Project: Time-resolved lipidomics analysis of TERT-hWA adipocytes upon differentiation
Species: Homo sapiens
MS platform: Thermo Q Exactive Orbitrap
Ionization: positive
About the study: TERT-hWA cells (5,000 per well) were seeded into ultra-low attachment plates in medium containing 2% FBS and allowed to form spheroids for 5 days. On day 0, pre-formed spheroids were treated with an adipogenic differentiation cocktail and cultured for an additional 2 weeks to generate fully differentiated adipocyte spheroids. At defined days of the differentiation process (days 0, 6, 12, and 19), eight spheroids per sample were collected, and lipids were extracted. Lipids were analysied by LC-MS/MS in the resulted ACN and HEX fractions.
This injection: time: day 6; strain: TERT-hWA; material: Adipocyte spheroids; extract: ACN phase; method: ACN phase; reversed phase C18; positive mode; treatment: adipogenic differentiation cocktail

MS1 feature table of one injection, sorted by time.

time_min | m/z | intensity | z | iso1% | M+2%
1.62 | 310.2744 | 5.2e4 | - | - | -
1.62 | 277.1627 | 2.3e4 | - | - | -
1.66 | 294.2425 | 7.6e4 | - | - | -
1.66 | 251.2008 | 7.2e4 | - | - | -
1.66 | 368.3164 | 4.8e4 | - | - | -
1.66 | 499.0792 | 4.1e4 | - | - | -
1.66 | 261.2217 | 3.0e4 | - | - | -
1.71 | 708.4901 | 1.1e5 | - | - | -
1.71 | 372.2750 | 9.7e4 | - | - | -
1.71 | 288.2537 | 9.1e4 | - | - | -
1.71 | 425.1352 | 6.6e4 | - | - | -
1.71 | 415.1065 | 6.6e4 | - | - | -
1.71 | 477.0973 | 5.3e4 | - | - | -
1.71 | 412.3064 | 5.1e4 | - | - | -
1.71 | 483.0941 | 3.1e4 | - | - | -
1.75 | 343.2591 | 8.4e4 | - | - | -
1.75 | 616.4643 | 6.8e4 | - | - | -
1.75 | 314.3055 | 5.6e4 | - | - | -
1.75 | 286.2744 | 3.7e4 | - | - | -
1.80 | 507.3699 | 1.2e5 | 2 | 46 | -
1.80 | 572.4378 | 7.2e4 | - | - | -
1.80 | 319.2847 | 3.5e4 | - | - | -
1.80 | 345.2401 | 3.4e4 | - | - | -
1.80 | 426.3070 | 3.4e4 | - | - | -
1.80 | 300.8224 | 2.6e4 | - | - | -
1.85 | 485.3568 | 1.6e5 | - | - | -
1.85 | 368.2926 | 1.2e5 | - | - | -
1.85 | 532.3531 | 1.1e5 | - | - | -
1.85 | 488.3264 | 1.0e5 | - | - | -
1.85 | 324.2534 | 1.0e5 | - | - | -
1.85 | 528.4116 | 9.1e4 | - | - | -
1.85 | 289.2165 | 7.1e4 | - | - | -
1.85 | 340.2614 | 6.4e4 | - | - | -
1.85 | 513.4200 | 6.4e4 | - | - | -
1.85 | 364.8106 | 5.8e4 | - | - | -
1.85 | 362.8661 | 5.3e4 | - | - | -
1.85 | 542.3252 | 5.0e4 | - | - | -
1.85 | 334.2744 | 3.4e4 | - | - | -
1.85 | 284.2223 | 3.3e4 | - | - | -
1.85 | 420.8120 | 2.5e4 | - | - | -
1.85 | 504.7848 | 2.4e4 | - | - | -
1.85 | 284.8380 | 2.3e4 | - | - | -
1.85 | 273.8615 | 2.3e4 | - | - | -
1.85 | 350.2542 | 1.8e4 | - | - | -
1.85 | 654.3328 | 1.7e4 | - | - | -
1.89 | 864.6268 | 1.1e5 | - | - | -
1.89 | 484.3854 | 9.2e4 | - | - | -
1.89 | 500.2781 | 8.4e4 | - | - | -
1.89 | 310.2016 | 6.9e4 | - | - | -
1.89 | 352.2484 | 6.8e4 | - | - | -
1.89 | 430.8412 | 5.9e4 | - | - | -
1.89 | 362.8534 | 5.5e4 | - | - | -
1.89 | 366.2644 | 4.8e4 | - | - | -
1.89 | 414.8685 | 4.3e4 | - | - | -
1.89 | 482.8559 | 3.5e4 | - | - | -
1.89 | 394.2961 | 3.1e4 | - | - | -
1.89 | 273.2213 | 2.4e4 | - | - | -
1.89 | 283.8903 | 2.4e4 | - | - | -
1.89 | 280.8905 | 2.3e4 | - | - | -
1.89 | 476.7694 | 2.1e4 | - | - | -
1.93 | 281.1732 | 9.4e4 | - | - | -
1.93 | 374.3270 | 9.4e4 | - | - | -
1.93 | 702.5011 | 5.4e4 | - | - | -
1.93 | 424.3066 | 3.3e4 | - | - | -
1.93 | 296.8629 | 2.6e4 | - | - | -
1.93 | 284.8498 | 2.5e4 | - | - | -
1.93 | 374.2907 | 2.3e4 | - | - | -
1.93 | 430.8543 | 2.3e4 | - | - | -
1.93 | 342.8290 | 2.2e4 | - | - | -
1.93 | 291.2317 | 2.1e4 | - | - | -
1.93 | 344.2070 | 1.8e4 | - | - | -
1.93 | 315.2728 | 1.8e4 | - | - | -
1.98 | 440.3591 | 1.1e5 | - | - | -
1.98 | 320.2587 | 1.1e5 | - | - | -
1.98 | 318.2431 | 9.9e4 | - | - | -
1.98 | 658.4750 | 7.7e4 | - | - | -
1.98 | 322.2732 | 2.4e4 | - | - | -
1.98 | 488.7983 | 2.4e4 | - | - | -
1.98 | 420.8250 | 2.3e4 | - | - | -
1.98 | 321.2049 | 2.3e4 | - | - | -
1.98 | 404.2650 | 1.9e4 | - | - | -
1.98 | 276.2327 | 1.9e4 | - | - | -
2.02 | 614.4483 | 1.1e5 | - | - | -
2.02 | 396.3327 | 1.1e5 | - | - | -
2.02 | 372.3113 | 4.9e4 | - | - | -
2.02 | 386.2909 | 4.9e4 | - | - | -
2.02 | 317.2101 | 2.4e4 | - | - | -
2.02 | 272.9448 | 1.7e4 | - | - | -
2.07 | 275.2374 | 1.3e5 | - | - | -
2.07 | 352.3062 | 1.2e5 | - | - | -
2.07 | 398.2908 | 1.2e5 | - | - | -
2.07 | 338.3057 | 1.2e5 | - | - | -
2.07 | 331.2262 | 6.5e4 | - | - | -
2.11 | 371.1632 | 1.2e5 | - | - | -
2.11 | 468.3093 | 1.2e5 | - | - | -
2.11 | 356.2798 | 9.3e4 | - | - | -
2.11 | 766.5323 | 7.4e4 | - | - | -
2.11 | 384.3112 | 6.5e4 | - | - | -
2.11 | 439.1510 | 6.0e4 | - | - | -
2.11 | 335.2793 | 3.9e4 | - | - | -
